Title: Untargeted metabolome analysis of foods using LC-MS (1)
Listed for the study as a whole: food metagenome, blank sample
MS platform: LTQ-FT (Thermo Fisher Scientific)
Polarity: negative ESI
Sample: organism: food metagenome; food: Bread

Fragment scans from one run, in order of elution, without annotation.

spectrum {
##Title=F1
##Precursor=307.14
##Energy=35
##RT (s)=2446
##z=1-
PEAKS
(98.90,6)
(100.87,4)
(112.89,7)
(127.05,3)
(143.10,5)
(145.08,100)
(187.06,5)
(261.17,4)
}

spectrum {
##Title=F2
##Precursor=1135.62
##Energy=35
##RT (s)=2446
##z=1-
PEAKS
(1047.48,25)
(1091.58,100)
(1117.44,4)
}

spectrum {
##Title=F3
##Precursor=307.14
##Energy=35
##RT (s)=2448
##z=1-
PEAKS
(99.02,5)
(100.94,6)
(112.87,3)
(145.09,100)
(187.02,7)
}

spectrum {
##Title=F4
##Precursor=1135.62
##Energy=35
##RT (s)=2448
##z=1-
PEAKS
(1047.58,23)
(1091.52,100)
}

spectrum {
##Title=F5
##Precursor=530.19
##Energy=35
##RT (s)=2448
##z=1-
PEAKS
(484.20,100)
}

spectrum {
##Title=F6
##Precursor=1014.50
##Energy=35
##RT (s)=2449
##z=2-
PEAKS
(843.59,8)
(852.65,84)
(873.66,31)
(888.84,14)
(894.48,9)
(895.10,9)
(903.92,6)
(909.99,6)
(915.67,47)
(924.69,100)
(925.61,7)
(933.49,64)
(934.27,11)
(945.83,6)
(954.51,6)
(960.61,12)
(969.62,69)
(996.71,15)
}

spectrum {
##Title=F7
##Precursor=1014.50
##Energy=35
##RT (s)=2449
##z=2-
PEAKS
(843.51,3)
(852.53,10)
(873.44,4)
(915.70,8)
(924.65,25)
(932.85,3)
(933.52,8)
(968.92,7)
(969.60,4)
(1999.55,100)
}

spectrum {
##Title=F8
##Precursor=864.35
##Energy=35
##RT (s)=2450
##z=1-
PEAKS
(515.29,4)
(749.43,16)
(782.99,8)
(816.33,7)
(829.36,27)
(834.18,4)
(846.34,100)
(847.39,13)
}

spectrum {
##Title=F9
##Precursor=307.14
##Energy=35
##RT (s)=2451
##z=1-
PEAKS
(99.09,6)
(100.89,5)
(112.99,6)
(118.92,3)
(145.01,100)
(187.08,8)
(288.98,3)
}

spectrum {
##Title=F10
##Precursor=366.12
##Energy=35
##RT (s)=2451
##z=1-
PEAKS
(141.98,33)
(143.10,12)
(158.15,4)
(173.04,7)
(186.03,100)
(187.06,57)
(204.06,81)
(205.09,55)
(246.09,11)
(246.98,6)
}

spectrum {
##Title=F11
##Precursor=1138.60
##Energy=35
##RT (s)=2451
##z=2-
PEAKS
(982.48,4)
(1101.86,3)
(1116.85,100)
}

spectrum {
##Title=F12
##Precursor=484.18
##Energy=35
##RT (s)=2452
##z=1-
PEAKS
(142.83,4)
(160.89,20)
(179.13,9)
(221.11,26)
(262.68,8)
(304.14,13)
(306.30,4)
(307.11,8)
(322.21,100)
(333.03,14)
(334.05,6)
(346.38,4)
(347.32,5)
(437.11,5)
(438.39,12)
(442.11,5)
(448.37,10)
(465.84,8)
}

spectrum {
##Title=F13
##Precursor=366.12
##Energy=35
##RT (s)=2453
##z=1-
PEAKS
(141.98,31)
(143.03,10)
(172.98,6)
(185.99,100)
(187.08,45)
(204.04,78)
(205.08,33)
(246.12,14)
(247.06,7)
}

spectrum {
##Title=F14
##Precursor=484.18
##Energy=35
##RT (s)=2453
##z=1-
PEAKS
(160.98,14)
(176.93,4)
(178.91,22)
(221.06,39)
(304.11,14)
(306.17,8)
(307.22,10)
(322.17,100)
(333.17,14)
(347.32,5)
(348.24,5)
(393.18,4)
(396.29,8)
(424.12,7)
(436.91,4)
(438.28,14)
(448.15,4)
(466.06,5)
}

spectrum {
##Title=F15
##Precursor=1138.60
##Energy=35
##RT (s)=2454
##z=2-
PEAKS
(982.54,4)
(1116.86,100)
(1117.60,4)
}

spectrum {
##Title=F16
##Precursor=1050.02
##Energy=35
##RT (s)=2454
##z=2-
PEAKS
(693.40,13)
(791.31,16)
(844.91,12)
(845.70,17)
(977.12,20)
(977.85,16)
(984.03,16)
(992.41,100)
(993.13,54)
(1019.14,14)
(1028.20,35)
(1029.30,24)
(1032.33,24)
(1033.05,12)
(1035.19,13)
(1035.81,14)
(1308.73,25)
(1986.41,30)
}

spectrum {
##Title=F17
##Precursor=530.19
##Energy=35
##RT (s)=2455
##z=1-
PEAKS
(484.19,100)
}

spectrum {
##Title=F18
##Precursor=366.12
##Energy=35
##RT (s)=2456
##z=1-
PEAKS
(142.02,38)
(143.07,21)
(172.99,8)
(186.00,100)
(187.10,93)
(204.03,87)
(205.01,61)
(219.16,4)
(246.14,15)
(247.18,8)
}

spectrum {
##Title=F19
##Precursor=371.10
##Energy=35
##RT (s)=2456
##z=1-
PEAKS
(230.99,4)
(249.04,100)
(353.06,4)
}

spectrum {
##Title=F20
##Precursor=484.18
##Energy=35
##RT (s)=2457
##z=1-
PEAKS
(160.97,8)
(178.89,8)
(221.11,20)
(255.30,14)
(262.87,7)
(304.14,21)
(306.28,10)
(307.27,23)
(322.13,100)
(332.31,6)
(333.33,32)
(346.46,5)
(347.35,16)
(440.32,9)
(448.03,8)
(452.35,7)
(466.12,11)
(468.09,6)
}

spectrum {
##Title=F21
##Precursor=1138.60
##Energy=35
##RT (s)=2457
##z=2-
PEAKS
(982.48,6)
(1116.86,100)
}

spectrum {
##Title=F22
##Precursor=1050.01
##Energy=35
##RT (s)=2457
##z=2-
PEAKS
(693.39,18)
(845.09,26)
(970.51,11)
(976.51,12)
(977.44,24)
(978.13,16)
(983.66,28)
(992.41,100)
(993.13,79)
(1010.48,13)
(1019.60,16)
(1026.23,13)
(1028.33,31)
(1029.16,41)
(1032.25,36)
(1035.21,21)
(1308.69,20)
(1309.65,17)
}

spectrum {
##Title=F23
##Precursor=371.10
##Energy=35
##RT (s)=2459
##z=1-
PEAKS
(120.91,3)
(231.10,4)
(249.07,100)
(353.17,4)
}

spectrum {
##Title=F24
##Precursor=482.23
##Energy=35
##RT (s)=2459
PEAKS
(134.96,3)
(175.00,4)
(288.80,3)
(306.31,59)
(332.22,100)
(346.27,26)
(436.15,15)
}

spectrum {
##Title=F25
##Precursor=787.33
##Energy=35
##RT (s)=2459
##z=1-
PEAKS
(283.42,5)
(292.18,14)
(380.13,8)
(415.21,5)
(417.48,4)
(419.17,9)
(437.20,7)
(543.08,8)
(658.38,100)
(687.22,7)
(699.43,42)
(700.42,15)
(742.28,4)
(743.52,19)
(756.82,3)
(764.54,5)
(768.80,10)
(769.45,28)
}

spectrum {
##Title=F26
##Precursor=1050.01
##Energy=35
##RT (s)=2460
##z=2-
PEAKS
(693.45,11)
(787.64,9)
(791.49,13)
(796.37,9)
(845.06,22)
(970.68,21)
(974.90,15)
(977.28,16)
(989.94,12)
(992.42,100)
(993.09,58)
(1018.78,10)
(1026.52,13)
(1027.78,18)
(1028.71,19)
(1029.63,11)
(1032.51,31)
(1035.17,22)
}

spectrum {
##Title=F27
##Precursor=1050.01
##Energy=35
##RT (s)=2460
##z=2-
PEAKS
(845.30,18)
(977.37,37)
(978.12,23)
(983.39,13)
(984.03,33)
(992.48,100)
(993.37,48)
(1019.29,18)
(1020.10,11)
(1027.86,18)
(1028.75,23)
(1031.96,12)
(1035.38,14)
(1193.78,11)
(1308.80,28)
(1309.70,13)
(1406.81,9)
(1983.47,42)
}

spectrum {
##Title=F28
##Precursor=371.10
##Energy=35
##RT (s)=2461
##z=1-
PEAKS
(231.10,6)
(249.03,100)
(353.20,4)
}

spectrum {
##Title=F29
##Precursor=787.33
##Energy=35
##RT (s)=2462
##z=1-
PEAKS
(281.27,3)
(292.08,22)
(380.12,3)
(437.22,4)
(571.59,3)
(658.36,100)
(686.99,6)
(699.52,46)
(700.44,17)
(723.40,4)
(742.99,7)
(743.63,5)
(749.91,3)
(757.37,3)
(764.81,21)
(767.92,4)
(769.36,30)
}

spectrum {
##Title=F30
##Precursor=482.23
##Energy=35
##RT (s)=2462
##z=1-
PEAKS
(135.08,4)
(160.93,4)
(175.06,7)
(306.22,61)
(332.24,100)
(336.30,3)
(346.32,44)
(436.20,4)
}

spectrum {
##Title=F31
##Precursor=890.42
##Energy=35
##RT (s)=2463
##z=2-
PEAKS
(636.51,3)
(645.35,18)
(646.05,3)
(654.36,8)
(655.15,3)
(667.68,14)
(676.60,12)
(696.43,6)
(845.37,4)
(850.60,22)
(859.60,100)
(868.63,60)
(872.51,43)
(1084.44,6)
}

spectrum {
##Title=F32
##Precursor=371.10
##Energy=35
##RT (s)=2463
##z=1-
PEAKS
(120.97,5)
(231.18,4)
(249.09,100)
(250.03,66)
(353.39,3)
(354.23,9)
}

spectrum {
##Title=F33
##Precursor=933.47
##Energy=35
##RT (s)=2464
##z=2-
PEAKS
(843.49,3)
(844.14,3)
(852.53,100)
(853.16,10)
(873.49,14)
(879.54,24)
(888.50,87)
(894.61,6)
(903.44,14)
(911.42,5)
(915.51,7)
}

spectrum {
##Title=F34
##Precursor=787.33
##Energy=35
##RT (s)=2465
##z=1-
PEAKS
(279.37,4)
(281.41,5)
(292.10,9)
(380.18,5)
(415.27,4)
(419.38,6)
(658.37,100)
(687.25,9)
(699.47,59)
(700.49,17)
(742.93,14)
(743.57,4)
(755.89,7)
(764.78,43)
(765.47,4)
(768.57,12)
(769.40,44)
(777.92,4)
}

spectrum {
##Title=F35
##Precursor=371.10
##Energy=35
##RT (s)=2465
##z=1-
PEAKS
(231.16,6)
(232.02,5)
(249.07,100)
(250.13,90)
(354.20,12)
}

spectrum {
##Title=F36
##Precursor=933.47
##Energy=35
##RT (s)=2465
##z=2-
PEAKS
(843.66,7)
(852.74,100)
(853.66,4)
(873.60,15)
(879.69,21)
(888.73,96)
(894.71,4)
(903.32,4)
(915.45,9)
(916.13,5)
}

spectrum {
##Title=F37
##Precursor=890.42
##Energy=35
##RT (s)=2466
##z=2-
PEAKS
(427.31,5)
(645.51,28)
(654.71,10)
(667.47,7)
(676.37,4)
(696.32,4)
(828.44,4)
(830.99,3)
(841.69,6)
(850.63,10)
(851.61,4)
(859.68,100)
(860.52,13)
(868.66,59)
(869.54,7)
(872.75,38)
(873.57,12)
(1084.68,6)
}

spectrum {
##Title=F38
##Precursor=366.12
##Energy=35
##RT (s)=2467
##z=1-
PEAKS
(141.95,27)
(158.07,3)
(186.01,100)
(204.09,80)
(246.17,12)
}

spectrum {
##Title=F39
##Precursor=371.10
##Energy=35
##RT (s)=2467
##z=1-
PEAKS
(231.03,4)
(249.09,100)
(250.15,51)
(353.24,4)
(354.08,4)
}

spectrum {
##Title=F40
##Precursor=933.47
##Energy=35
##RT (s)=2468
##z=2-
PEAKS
(843.42,9)
(844.10,7)
(852.74,100)
(853.60,6)
(873.46,8)
(879.70,16)
(888.72,65)
(894.53,4)
(911.96,4)
}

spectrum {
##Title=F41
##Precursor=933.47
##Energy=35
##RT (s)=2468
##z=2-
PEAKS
(843.52,13)
(852.48,100)
(853.22,18)
(873.44,8)
(879.54,24)
(888.53,56)
(894.48,4)
(903.36,5)
(915.43,13)
}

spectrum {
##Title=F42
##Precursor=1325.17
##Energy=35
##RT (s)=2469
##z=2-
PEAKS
(1071.72,7)
(1158.02,5)
(1158.68,12)
(1164.43,14)
(1173.31,62)
(1180.58,5)
(1186.24,10)
(1195.34,53)
(1230.01,7)
(1252.47,11)
(1279.37,5)
(1288.36,11)
(1294.41,32)
(1301.27,9)
(1303.36,100)
(1307.30,8)
(1310.29,15)
(1526.75,7)
}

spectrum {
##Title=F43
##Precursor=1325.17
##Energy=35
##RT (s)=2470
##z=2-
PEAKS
(1158.44,12)
(1164.28,10)
(1173.40,61)
(1186.18,5)
(1195.04,21)
(1195.64,28)
(1252.06,7)
(1252.67,5)
(1279.26,5)
(1288.05,7)
(1294.14,26)
(1294.74,14)
(1301.56,5)
(1303.33,100)
(1310.10,5)
(1310.73,7)
(1526.81,11)
(1527.73,5)
}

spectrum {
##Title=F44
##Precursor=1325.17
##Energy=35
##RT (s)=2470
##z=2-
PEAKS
(1158.53,15)
(1164.46,11)
(1173.36,67)
(1174.08,25)
(1180.83,6)
(1186.13,10)
(1195.48,60)
(1196.15,14)
(1252.44,10)
(1288.46,13)
(1294.75,44)
(1303.56,100)
(1304.29,32)
(1307.43,7)
(1310.24,14)
(1311.13,14)
(1526.74,7)
(1527.84,7)
}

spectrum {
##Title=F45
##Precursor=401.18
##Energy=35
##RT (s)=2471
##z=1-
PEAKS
(137.07,4)
(221.06,6)
(239.09,100)
(281.17,8)
(356.98,4)
}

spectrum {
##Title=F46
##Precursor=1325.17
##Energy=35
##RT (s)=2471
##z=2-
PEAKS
(1155.16,6)
(1158.04,20)
(1163.98,18)
(1173.17,63)
(1180.17,7)
(1195.18,49)
(1230.24,11)
(1251.92,9)
(1279.04,10)
(1288.05,6)
(1294.09,32)
(1301.01,7)
(1302.58,18)
(1303.19,100)
(1307.15,7)
(1310.20,25)
(1526.85,14)
(1709.79,9)
}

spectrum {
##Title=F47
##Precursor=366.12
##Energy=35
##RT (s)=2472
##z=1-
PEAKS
(141.97,28)
(142.86,4)
(186.05,91)
(203.49,11)
(204.10,100)
(237.23,4)
(246.15,7)
(275.32,3)
(320.36,4)
(321.85,6)
(346.24,5)
(348.05,6)
}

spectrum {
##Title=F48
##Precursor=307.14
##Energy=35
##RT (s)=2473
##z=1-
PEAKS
(99.01,5)
(100.88,6)
(112.89,5)
(118.85,4)
(127.01,4)
(145.02,100)
(187.11,10)
(261.14,3)
}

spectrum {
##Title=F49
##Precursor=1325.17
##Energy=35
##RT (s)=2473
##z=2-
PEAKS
(1158.32,14)
(1164.33,15)
(1173.07,37)
(1173.70,31)
(1186.37,8)
(1195.24,40)
(1242.89,5)
(1252.38,8)
(1278.89,5)
(1285.41,6)
(1288.39,7)
(1294.39,52)
(1301.22,5)
(1303.42,100)
(1307.12,5)
(1310.45,12)
(1526.56,6)
(1527.36,4)
}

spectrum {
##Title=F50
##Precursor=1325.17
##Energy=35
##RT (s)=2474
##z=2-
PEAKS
(1105.53,7)
(1158.21,12)
(1164.22,13)
(1173.17,91)
(1180.03,10)
(1186.23,9)
(1195.14,38)
(1229.86,7)
(1252.15,7)
(1288.27,19)
(1293.98,55)
(1300.18,10)
(1300.80,8)
(1303.12,100)
(1307.10,16)
(1310.12,37)
(1526.93,11)
(1709.76,9)
}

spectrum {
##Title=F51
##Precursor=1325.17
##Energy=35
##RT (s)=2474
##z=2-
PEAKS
(1158.58,13)
(1159.37,5)
(1164.53,13)
(1173.51,49)
(1174.13,29)
(1186.62,8)
(1195.59,23)
(1196.29,13)
(1252.36,3)
(1253.07,7)
(1288.48,5)
(1289.10,9)
(1294.87,32)
(1301.96,4)
(1303.86,100)
(1308.01,4)
(1310.59,11)
(1710.71,9)
}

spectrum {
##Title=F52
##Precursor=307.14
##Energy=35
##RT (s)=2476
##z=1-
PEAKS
(99.00,5)
(100.93,4)
(112.88,3)
(118.88,4)
(126.96,4)
(144.98,100)
(187.11,9)
(261.18,4)
(289.22,4)
}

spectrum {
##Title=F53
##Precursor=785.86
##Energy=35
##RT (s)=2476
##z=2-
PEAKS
(644.34,3)
(704.19,5)
(732.88,3)
(740.37,4)
(741.87,38)
(742.53,17)
(749.20,4)
(754.88,10)
(763.90,100)
(764.50,60)
(767.28,8)
(771.03,4)
}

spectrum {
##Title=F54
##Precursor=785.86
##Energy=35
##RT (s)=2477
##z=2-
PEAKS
(698.80,5)
(699.61,15)
(742.14,25)
(742.90,7)
(764.15,100)
(765.03,13)
(777.14,4)
}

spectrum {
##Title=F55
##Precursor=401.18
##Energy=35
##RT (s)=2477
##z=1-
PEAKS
(136.94,5)
(138.12,4)
(221.17,9)
(222.07,8)
(239.09,100)
(240.22,78)
(281.13,5)
(282.09,4)
}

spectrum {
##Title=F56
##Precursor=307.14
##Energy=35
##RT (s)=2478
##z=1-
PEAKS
(99.01,10)
(100.96,4)
(112.98,6)
(140.95,3)
(143.01,3)
(144.98,100)
(179.01,3)
(187.09,6)
(261.03,5)
}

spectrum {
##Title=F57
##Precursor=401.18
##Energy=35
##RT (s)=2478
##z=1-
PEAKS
(119.09,4)
(137.20,5)
(221.10,9)
(222.29,5)
(239.15,92)
(240.20,100)
(281.17,5)
(282.09,5)
(384.34,4)
}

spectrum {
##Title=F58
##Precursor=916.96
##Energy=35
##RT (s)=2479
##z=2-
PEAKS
(514.73,10)
(579.31,9)
(685.08,9)
(795.21,28)
(796.07,8)
(836.13,7)
(843.80,90)
(844.61,20)
(852.72,100)
(853.62,11)
(886.24,21)
(887.10,11)
(899.87,53)
(908.44,28)
(1217.60,14)
(1687.84,21)
(1688.83,24)
(1689.70,13)
}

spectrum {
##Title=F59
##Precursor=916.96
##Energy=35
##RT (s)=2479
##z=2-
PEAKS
(578.85,8)
(749.90,10)
(758.53,10)
(795.24,49)
(834.92,9)
(843.74,97)
(852.37,100)
(853.12,36)
(880.88,9)
(886.66,38)
(894.83,7)
(899.60,36)
(1217.43,7)
(1590.82,16)
(1670.73,9)
(1687.98,38)
(1688.72,26)
(1689.50,9)
}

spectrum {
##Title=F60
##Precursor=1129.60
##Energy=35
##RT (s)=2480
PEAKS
(889.58,100)
(915.49,97)
(928.58,69)
(957.49,45)
(970.68,33)
(972.49,32)
(997.45,15)
(1014.61,88)
(1077.85,15)
(1085.73,16)
(1087.71,90)
(1094.49,16)
(1106.19,15)
(1107.59,13)
(1110.89,18)
(1111.54,87)
(1112.58,89)
(1114.21,14)
}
